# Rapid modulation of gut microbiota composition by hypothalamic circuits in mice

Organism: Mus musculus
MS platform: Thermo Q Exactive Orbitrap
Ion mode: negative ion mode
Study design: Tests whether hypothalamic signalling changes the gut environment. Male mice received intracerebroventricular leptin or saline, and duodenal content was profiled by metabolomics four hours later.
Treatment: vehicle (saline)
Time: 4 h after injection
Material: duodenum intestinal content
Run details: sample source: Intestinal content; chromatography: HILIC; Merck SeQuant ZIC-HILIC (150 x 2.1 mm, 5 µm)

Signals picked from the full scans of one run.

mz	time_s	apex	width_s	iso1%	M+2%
255.0885	298	2.5e5	13	-	-
142.9997	298	1.5e5	39	-	-
211.0021	298	1.4e5	33	-	-
530.2787	298	1.3e5	23	32	-
359.1573	298	1.2e5	16	-	-
467.1896	298	1.1e5	20	-	-
191.0204	298	1.1e5	39	-	-
61.9863	298	9.6e4	23	-	-
438.1268	298	9.5e4	13	-	-
159.0309	298	9.2e4	36	-	-
189.0048	298	9.2e4	26	-	-
201.0540	298	9.0e4	26	-	-
413.1042	298	8.9e4	13	-	-
318.9630	298	8.3e4	29	-	-
395.1330	298	7.9e4	16	-	-
463.2830	298	7.8e4	20	-	-
150.9926	298	7.5e4	134	-	-
211.0826	298	7.0e4	20	-	-
199.0384	298	6.8e4	33	-	-
116.9084	298	6.5e4	62	-	-
196.9766	298	6.5e4	29	-	-
295.0307	298	6.4e4	39	-	-
164.0478	298	5.8e4	49	-	-
205.0359	298	5.7e4	49	-	-
494.2062	298	5.5e4	16	-	-
392.1388	298	5.5e4	26	-	-
265.1476	298	5.3e4	62	-	-
198.0417	298	4.9e4	33	-	-
415.1616	298	4.8e4	55	-	-
192.0343	298	4.5e4	16	-	-
197.0559	298	4.5e4	26	-	-
320.9598	298	4.4e4	39	-	-
158.9921	298	4.3e4	68	-	-
126.9531	298	3.3e4	13	-	-
291.0984	302	6.1e5	16	-	-
333.0940	302	5.0e5	16	-	-
182.9981	302	3.3e5	68	-	-
225.0078	302	2.3e5	26	-	-
209.0672	302	1.1e5	16	-	-
330.1309	302	8.1e4	13	-	-
890.4247	302	8.0e4	13	-	-
140.0365	302	7.7e4	42	-	-
126.0321	302	5.9e4	120	-	-
123.9722	302	3.2e4	13	-	-
214.0223	305	7.9e5	20	-	-
357.0552	305	5.5e5	13	-	-
756.3415	305	3.5e5	16	33	-
371.0057	305	2.7e5	13	-	-
347.0736	305	2.2e5	16	-	-
714.5098	305	2.0e5	33	49	25
373.0025	305	1.9e5	13	-	-
302.0451	305	1.6e5	13	-	-
527.1636	305	1.5e5	13	-	-
219.0147	305	1.5e5	65	-	-
349.0892	305	1.3e5	16	-	-
265.0188	305	1.3e5	13	-	-
200.0570	305	1.2e5	13	-	-
461.2668	305	9.4e4	23	-	-
110.0260	305	8.8e4	23	-	-
244.0591	305	8.8e4	16	-	-
362.1028	305	8.0e4	20	-	-
539.1808	305	8.0e4	16	-	-
475.0662	305	7.9e4	13	-	-
152.0359	305	7.7e4	13	-	-
343.0100	305	7.2e4	33	-	-
328.0791	305	6.6e4	13	-	-
146.0372	305	3.9e4	59	-	-
229.0871	305	3.8e4	153	-	-
380.0409	305	3.8e4	13	-	-
129.0318	305	3.5e4	36	-	-
152.0243	308	7.0e5	16	-	-
303.0595	308	5.7e5	13	-	-
187.0037	308	1.7e5	16	-	-
197.0323	308	1.4e5	13	-	-
664.3022	308	1.2e5	20	-	-
108.0213	308	1.1e5	13	-	-
278.9692	308	5.4e4	16	-	-
194.9896	308	3.9e4	130	-	-
310.0793	308	3.0e4	13	-	-
151.0332	312	1.9e5	13	-	-
158.0468	312	1.9e5	26	-	-
281.2483	312	5.4e4	36	-	-
128.0366	315	9.4e5	68	-	-
437.2675	315	9.0e4	20	-	-
183.0560	315	6.7e4	137	-	-
155.0474	315	5.2e4	20	-	-
206.0503	315	3.6e4	33	-	-
90.9896	315	3.0e4	118	-	-
132.9930	318	9.1e5	42	-	-
91.0016	318	6.4e5	108	-	-
66.0097	318	3.7e5	29	-	-
269.0451	318	3.6e5	16	19	-
111.0101	318	2.2e5	46	-	-
85.0299	318	1.6e5	45	-	-
183.0006	318	1.2e5	39	-	-
236.0529	318	7.5e4	13	-	-
473.1089	318	6.7e4	16	-	-
497.2026	318	5.6e4	13	-	-
132.8691	321	6.9e5	32	-	-
514.3169	321	4.2e5	45	-	-
